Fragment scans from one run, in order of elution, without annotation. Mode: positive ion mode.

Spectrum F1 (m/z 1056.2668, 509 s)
223.0638 1
267.0039 1
281.0537 2
297.0834 1
299.0610 1
341.0183 4
355.0715 12
359.0302 1
371.1006 16
373.0839 1
415.0331 1
429.0921 7
445.1227 10
503.1024 2
519.1390 2
595.1178 1
1052.8633 1
1056.2709 100

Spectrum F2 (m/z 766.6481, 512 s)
184.0727 5
467.3742 30
479.3621 2
493.3883 38
551.5158 1
577.5163 24
581.5456 2
605.5491 2
707.5137 1
749.6176 2
764.1810 3
766.6512 100

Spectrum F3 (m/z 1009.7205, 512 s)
184.0732 11
815.6955 100
1009.7236 25

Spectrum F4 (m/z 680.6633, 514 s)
59.0631 15
263.2379 1
264.2673 1
369.3489 1
381.3017 2
383.3145 6
407.3152 7
409.3297 1
435.3473 1
439.1999 1
495.2640 3
547.4736 1
551.3288 4
575.5020 7
603.5364 1
604.5988 4
607.3892 6
622.6129 1
662.6396 1
663.4504 16
663.5543 1
680.6632 100

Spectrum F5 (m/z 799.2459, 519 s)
59.0631 9
184.0731 7
217.0168 27
411.0459 48
587.0602 4
605.0726 16
605.1035 2
760.5773 2
782.5643 2
799.2449 100

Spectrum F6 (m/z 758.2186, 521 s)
147.0655 1
149.0434 1
184.0724 7
207.0338 1
221.0860 2
225.0441 1
266.9954 1
281.0511 11
295.1002 1
299.0628 2
324.9943 1
326.9644 1
341.0154 6
355.0688 3
400.9790 1
415.0371 4
429.0893 7
503.1086 10
741.1832 1
758.2200 100

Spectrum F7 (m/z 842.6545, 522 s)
116.9686 5
184.0737 89
185.0735 8
195.0355 100
630.6282 5
648.6202 12
701.6437 5
782.5802 7
784.5818 29
786.6058 4
824.7042 8
825.6812 5
839.9939 5

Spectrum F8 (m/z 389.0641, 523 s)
116.9684 23
134.9790 4
195.0365 100
371.0542 21
389.0673 7

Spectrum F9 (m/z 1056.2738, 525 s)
223.0649 1
266.9983 1
281.0505 2
297.0829 1
299.0604 1
341.0177 3
355.0691 13
359.0291 1
371.1008 16
415.0331 1
429.0875 7
445.1186 11
503.1036 2
519.1367 2
1052.8722 1
1056.2727 100

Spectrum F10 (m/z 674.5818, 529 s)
195.0389 1
638.6309 12
656.6190 2
656.6479 6
674.5762 100

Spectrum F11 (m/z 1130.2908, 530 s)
223.0614 1
281.0517 2
299.0568 1
341.0065 1
341.0227 1
355.0707 9
371.1002 15
429.0875 6
445.1183 10
503.0946 1
503.1171 1
519.1426 1
1070.5881 1
1112.3022 1
1130.2854 100

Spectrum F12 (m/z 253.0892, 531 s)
59.0628 43
116.9684 79
134.9779 6
195.0361 100
253.0900 13

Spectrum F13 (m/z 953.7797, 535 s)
59.0634 3
184.0724 3
575.4976 1
576.5154 2
602.5172 2
656.4980 1
758.5444 1
758.5699 3
759.5723 27
759.6341 1
809.6097 1
837.6738 3
837.7068 2
891.6974 1
893.6110 2
893.6409 1
895.6851 2
918.7080 1
918.7572 2
935.7626 5
936.7145 4
953.7831 100

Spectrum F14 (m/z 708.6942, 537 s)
59.0629 14
264.2698 1
409.3305 3
411.3463 6
435.3468 3
437.3626 1
463.3738 2
491.4109 3
519.4437 2
547.4704 2
575.5010 4
603.5271 1
632.6326 4
650.6387 1
690.6737 1
706.4156 1
708.6955 100

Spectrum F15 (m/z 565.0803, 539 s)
195.0358 21
310.9942 5
329.0070 12
371.0542 100
565.0781 8

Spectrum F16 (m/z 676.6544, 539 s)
264.2681 16
290.2851 4
292.2995 16
616.1703 5
640.6295 7
658.6447 100
672.6193 10
676.6485 70

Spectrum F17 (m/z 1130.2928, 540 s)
266.9984 1
281.0515 3
297.0819 1
299.0617 1
341.0173 3
355.0698 15
371.1010 23
415.0348 1
429.0881 10
445.1194 16
503.1066 3
519.1372 3
1126.6559 1
1130.2891 100

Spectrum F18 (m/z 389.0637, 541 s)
116.9683 25
134.9783 3
195.0365 100
371.0568 17
389.0668 6

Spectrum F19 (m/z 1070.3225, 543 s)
223.0641 1
267.0009 1
281.0506 3
297.0850 1
299.0607 1
341.0213 3
355.0711 15
359.0394 1
371.1011 18
429.0891 10
445.1193 13
503.1057 3
519.1344 4
876.6663 1
876.7021 1
1066.9232 1
1070.3246 100

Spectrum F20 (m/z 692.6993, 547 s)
59.0630 13
339.2861 1
339.3056 2
347.1652 1
369.3470 9
404.2341 1
601.5039 3
601.5333 1
657.4253 4
657.5715 8
657.5980 2
657.6605 4
674.6475 1
674.6732 1
687.6429 4
692.6962 100

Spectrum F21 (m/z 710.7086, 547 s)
59.0628 11
278.2757 3
342.2049 1
342.2229 1
369.3452 1
369.3630 2
439.3817 3
465.3851 2
479.4228 3
603.5207 2
629.6508 4
646.6411 3
647.6287 1
647.6464 8
647.6715 4
652.6633 2
665.6544 9
675.4432 1
692.6674 2
694.3405 2
708.3348 2
710.7067 100

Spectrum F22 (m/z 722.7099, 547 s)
59.0632 15
369.3483 4
369.3657 2
370.3512 2
423.3450 3
425.3636 9
449.3539 2
451.3669 2
477.3959 4
547.4549 2
561.4939 3
575.5037 5
579.3701 2
607.5504 3
607.5803 3
646.6449 3
687.4535 2
687.6248 2
704.6940 8
705.4980 7
705.5850 2
722.7081 100

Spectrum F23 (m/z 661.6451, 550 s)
293.2088 4
346.3335 7
360.3523 8
626.6104 100
661.6448 17

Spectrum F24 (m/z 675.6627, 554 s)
360.3514 55
640.6258 100
658.6366 3
675.6620 20

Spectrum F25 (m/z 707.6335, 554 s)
303.2313 5
304.2350 4
367.3362 5
368.3403 5
369.3518 76
370.3552 100
672.5770 50

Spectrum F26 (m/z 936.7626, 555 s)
309.2234 2
573.4867 3
575.5023 24
591.4910 5
599.4997 5
601.5229 2
615.4927 5
617.5021 2
619.5161 4
621.4872 3
625.5209 2
637.4946 2
639.4972 4
645.4822 3
663.4933 3
742.5968 4
878.6774 4
878.7052 2
901.7211 26
919.7277 18
919.7892 2
936.7546 100

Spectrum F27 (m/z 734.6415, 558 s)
161.1270 3
184.0743 9
195.0340 1
303.2354 2
360.3527 2
367.3307 1
369.3482 21
437.3692 5
461.3516 3
461.3771 1
551.4984 11
551.5237 2
575.5110 5
609.2616 2
627.2599 2
639.3162 1
641.6235 11
671.5781 5
699.6021 1
699.6412 1
716.6314 3
734.6451 100

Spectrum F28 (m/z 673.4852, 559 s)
303.2265 4
304.2326 6
358.3391 19
369.3509 26
370.3593 30
371.3599 14
638.6147 100

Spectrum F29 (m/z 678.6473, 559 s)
292.2997 4
361.3559 5
362.3593 6
363.3608 3
641.6299 5
642.6346 9
643.6371 100
660.6624 21

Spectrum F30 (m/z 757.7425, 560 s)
100.1132 21
184.0754 6
337.2423 16
338.2404 7
338.2565 4
355.2561 11
356.2525 5
397.2912 3
398.3036 4
416.2980 2
637.5453 3
696.5812 3
697.5369 2
697.5878 52
740.5153 6
757.7443 100

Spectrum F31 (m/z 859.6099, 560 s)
116.9704 4
195.0363 100
764.5128 5
841.5925 9
859.6123 81

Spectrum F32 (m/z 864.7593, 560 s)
243.2148 3
261.2234 8
549.4909 5
551.5010 36
564.4738 6
565.4786 6
566.4864 4
567.5007 6
573.4868 44
575.4994 6
577.5173 12
590.4847 4
591.4972 9
619.5327 3
811.7283 8
829.7206 100
847.7363 6
864.7593 72

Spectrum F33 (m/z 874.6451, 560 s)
195.0367 3
217.0182 49
561.4943 4
563.5067 4
575.4731 4
575.4998 4
600.5070 4
601.5138 8
680.6191 95
857.7201 6
857.7444 11
874.6534 100

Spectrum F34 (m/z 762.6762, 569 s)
184.0729 34
463.3765 52
465.3929 60
467.4110 32
489.3915 75
491.4075 17
517.4252 19
519.4361 6
521.4454 6
545.4572 17
547.4704 11
549.4870 11
551.4951 8
573.4842 20
575.4997 100
577.5130 24
601.5193 22
603.5305 46
680.6144 8
727.6331 11
744.7192 10
745.6398 13

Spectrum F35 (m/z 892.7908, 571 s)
313.2759 3
573.4910 3
575.5023 39
576.5103 2
577.5161 32
591.4974 2
592.5014 6
593.5023 5
595.5205 3
596.4789 7
597.4800 8
601.5173 40
603.5366 20
604.5424 2
605.5375 3
619.5182 3
827.6606 3
839.7470 4
857.7576 57
875.7053 5
875.7577 9
892.7811 100

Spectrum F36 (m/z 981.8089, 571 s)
59.0631 2
184.0757 2
195.0419 1
786.5808 2
787.5935 16
787.6676 8
896.6813 1
896.7573 1
901.5585 1
904.7480 1
928.7800 1
937.6830 1
946.8109 1
964.8091 1
981.8205 100

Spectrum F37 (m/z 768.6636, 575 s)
149.1310 11
151.0760 39
184.0733 74
191.1080 22
205.1224 15
341.3154 14
397.3102 15
397.3920 10
468.4088 18
469.4224 10
471.4335 16
494.4161 10
495.4370 11
497.4347 10
550.4782 13
579.5188 19
627.5494 12
686.5595 12
732.7085 13
750.7322 29
751.6370 100
766.2120 13

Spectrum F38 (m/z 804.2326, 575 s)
223.0641 22
281.0523 26
297.0724 10
341.0156 21
355.0713 86
371.0993 84
429.0904 52
445.1236 24
499.6766 48
500.6797 31
501.6981 21
503.0980 9
508.4423 14
521.5156 10
523.5334 12
600.5042 13
611.8759 18
612.8827 11
621.5004 9
745.4894 16
786.6588 15
804.2349 100

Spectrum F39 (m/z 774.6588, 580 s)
161.1333 2
184.0744 9
477.5017 2
501.3949 21
549.7826 1
551.5016 40
756.5413 4
757.7274 4
769.6304 7
774.6526 100

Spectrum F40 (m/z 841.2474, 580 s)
207.0308 5
223.0633 19
266.9978 11
281.0503 33
297.0825 13
299.0624 6
341.0172 23
355.0693 100
359.0267 4
371.1016 83
429.0860 46
445.1198 37
503.1075 11
519.1438 6
519.4385 9
521.4572 6
543.4363 5
545.4517 7
547.4669 5
573.4879 5
823.6716 4
841.2418 86

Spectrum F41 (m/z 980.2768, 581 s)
147.0656 1
207.0321 1
221.0848 4
281.0513 10
295.1035 2
299.0620 2
341.0180 5
355.0699 12
359.0286 1
369.1214 2
415.0366 3
429.0883 18
489.0559 1
503.1069 15
725.1629 1
963.2482 3
977.1182 1
980.2722 100

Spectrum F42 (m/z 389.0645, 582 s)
116.9682 25
195.0359 100
371.0530 21
389.0615 7

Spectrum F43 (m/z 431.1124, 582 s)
116.9676 15
195.0349 63
237.0829 100
431.1121 10

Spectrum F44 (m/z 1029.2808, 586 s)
225.0521 4
281.0498 9
297.0815 3
341.0201 5
355.0688 23
356.0687 10
357.0675 9
359.0403 3
371.0993 19
372.1042 7
373.0917 6
429.0932 7
430.0877 12
446.1194 6
447.1137 5
521.1370 6
603.5338 3
834.6628 4
947.7243 4
970.8415 3
1010.9796 4
1029.2816 100

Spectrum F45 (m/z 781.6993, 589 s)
59.0625 11
146.9761 1
184.0730 1
467.4087 3
481.4135 1
493.4281 4
495.4403 3
508.4195 1
521.4569 3
523.4657 1
549.4894 3
576.5054 1
577.5178 2
580.5228 1
580.5500 2
598.4780 3
721.4499 1
722.4778 3
722.5441 1
746.6216 3
764.6308 1
781.6987 100

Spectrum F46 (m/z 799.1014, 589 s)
217.0176 46
393.0316 4
411.0460 100
587.0591 9
605.0717 31
799.0999 17

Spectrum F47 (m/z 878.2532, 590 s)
207.0325 3
221.0813 3
223.0624 11
266.9989 9
281.0507 25
297.0814 12
299.0613 3
341.0173 23
355.0693 86
359.0224 4
371.1003 76
415.0350 3
429.0872 35
445.1168 36
503.1087 10
519.1291 3
571.4694 5
573.4850 5
597.4846 4
878.2525 100

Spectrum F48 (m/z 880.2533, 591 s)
223.0616 8
266.9965 5
281.0504 18
282.0501 7
297.0818 8
299.0703 6
341.0179 13
342.0190 6
343.0143 7
355.0691 44
356.0695 25
357.0681 19
371.1005 39
372.1006 18
373.0956 20
429.0876 16
430.0905 8
431.0850 10
445.1177 15
446.1215 10
447.1139 8
880.2521 100

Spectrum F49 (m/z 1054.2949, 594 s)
147.0657 1
207.0323 2
221.0846 12
266.9987 1
281.0509 17
295.1030 6
299.0618 4
341.0174 8
355.0691 34
359.0270 1
369.1209 4
400.9848 1
415.0370 7
429.0881 27
489.0540 2
503.1059 25
577.1247 8
799.1796 2
1021.2317 1
1037.2665 11
1050.8964 2
1054.2899 100

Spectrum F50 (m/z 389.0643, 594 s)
116.9682 27
134.9790 4
195.0363 100
371.0547 18
389.0691 4

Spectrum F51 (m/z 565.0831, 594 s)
195.0360 26
310.9983 6
329.0090 15
371.0534 100
565.0831 10

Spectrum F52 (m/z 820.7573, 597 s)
519.4396 18
520.4452 54
521.4509 87
522.4602 100
523.4633 96
524.4749 5
525.4769 5
545.4557 9
546.4589 32
547.4640 45
548.4753 37
549.4772 45
573.4882 8
574.4898 35
575.4944 49
576.5063 23
577.5091 29
601.5185 8
602.5215 45
603.5252 75
785.6942 6
803.7010 30

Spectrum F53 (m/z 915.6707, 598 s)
221.0850 4
223.0638 13
266.9986 9
281.0515 31
282.0531 4
297.0831 13
299.0616 5
341.0177 25
342.0184 4
355.0705 100
356.0708 21
359.0291 5
371.1015 97
372.1024 24
415.0371 4
429.0884 49
430.0911 11
445.1194 49
446.1213 11
503.1062 12
519.1387 6
602.5198 5

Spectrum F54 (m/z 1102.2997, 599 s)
207.0329 1
223.0620 2
267.0016 2
281.0516 6
282.0542 1
297.0816 3
341.0213 4
355.0708 12
356.0726 4
357.0723 2
371.1028 20
372.1051 6
373.1024 3
415.0416 3
429.0921 8
430.0870 3
445.1219 9
446.1185 4
503.0989 2
504.1037 2
519.1375 3
1102.3070 100

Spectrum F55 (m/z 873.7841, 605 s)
261.2219 4
262.2253 5
263.2313 4
572.4719 7
573.4815 20
574.4875 53
575.4937 87
576.5001 98
577.5077 67
578.5120 52
597.4856 5
598.4885 25
599.4924 56
600.4991 63
601.5097 31
602.5112 28
603.5235 5
604.5278 5
838.7216 11
855.7341 4
856.7346 100
870.9503 3

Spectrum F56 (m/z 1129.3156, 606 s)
221.0860 9
222.0864 3
281.0528 10
282.0536 4
295.1048 5
299.0629 2
341.0196 5
342.0199 2
355.0709 23
356.0724 14
369.1233 3
415.0385 3
429.0895 25
430.0919 18
503.1083 10
504.1097 8
577.1257 3
578.1273 3
1096.2522 2
1112.2880 14
1125.6792 3
1129.3104 100

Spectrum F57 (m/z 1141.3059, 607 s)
281.0502 8
282.0463 5
341.0288 4
342.0123 4
355.0698 22
356.0696 15
357.0686 4
371.1023 17
372.1031 10
373.1001 9
429.0891 15
430.0899 11
445.1248 8
446.1228 6
447.1214 7
489.0487 3
503.1111 4
519.1289 3
870.7535 7
901.7217 3
1129.3157 9
1141.3068 100

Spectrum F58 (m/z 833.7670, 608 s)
533.4531 18
534.4595 31
535.4740 47
536.4744 88
537.4874 28
538.4912 42
547.4702 13
548.4789 24
559.4720 34
560.4742 62
561.4850 27
562.4902 60
573.4879 29
574.4901 64
575.5048 42
576.5040 100
587.5038 12
588.5059 21
602.5142 12
604.5400 12
798.7076 9
816.7117 30

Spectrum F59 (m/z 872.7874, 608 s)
261.2192 6
549.4843 14
550.4888 35
551.4927 31
572.4737 16
573.4800 36
574.4895 58
575.4954 90
576.5052 68
577.5081 75
578.5181 12
579.5223 12
597.4857 14
598.4888 55
599.4940 76
600.5043 23
601.5082 30
603.5244 8
627.5253 6
837.7190 12
855.7329 100
869.9560 5

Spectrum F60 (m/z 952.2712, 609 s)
207.0339 3
221.0811 3
223.0607 4
266.9915 5
267.0089 4
281.0505 13
297.0825 11
299.0591 4
341.0166 13
355.0692 51
356.0730 4
371.1005 51
429.0884 29
445.1151 30
446.1279 3
503.1018 6
519.1489 6
647.4946 3
669.4919 4
758.5610 16
758.5878 3
952.2724 100

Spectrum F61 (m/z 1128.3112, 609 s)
207.0314 1
221.0839 6
281.0509 7
295.1024 3
299.0609 1
341.0168 4
355.0694 21
369.1208 2
415.0353 2
429.0876 24
489.0554 1
503.1064 9
577.1242 3
651.1434 2
1111.2834 7
1124.6652 1
1128.3097 100

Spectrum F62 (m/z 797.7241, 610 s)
184.0744 1
467.4109 1
468.4156 1
495.4349 2
496.4423 7
497.4479 11
498.4493 7
521.4538 1
522.4576 8
523.4609 16
524.4666 15
525.4751 5
526.4836 4
550.4893 5
551.4932 9
552.4976 9
553.5063 2
578.5253 3
579.5259 9
580.5292 8
608.5674 1
797.7311 100

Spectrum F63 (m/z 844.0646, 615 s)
184.0771 27
523.4566 27
523.4857 9
535.4648 78
543.4438 28
544.5453 88
544.5680 23
546.5620 54
549.4705 28
549.5086 100
563.5054 61
572.5707 19
577.5254 38
785.6023 55
826.7792 91

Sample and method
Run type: pooled QC
Method: positive mode
Title: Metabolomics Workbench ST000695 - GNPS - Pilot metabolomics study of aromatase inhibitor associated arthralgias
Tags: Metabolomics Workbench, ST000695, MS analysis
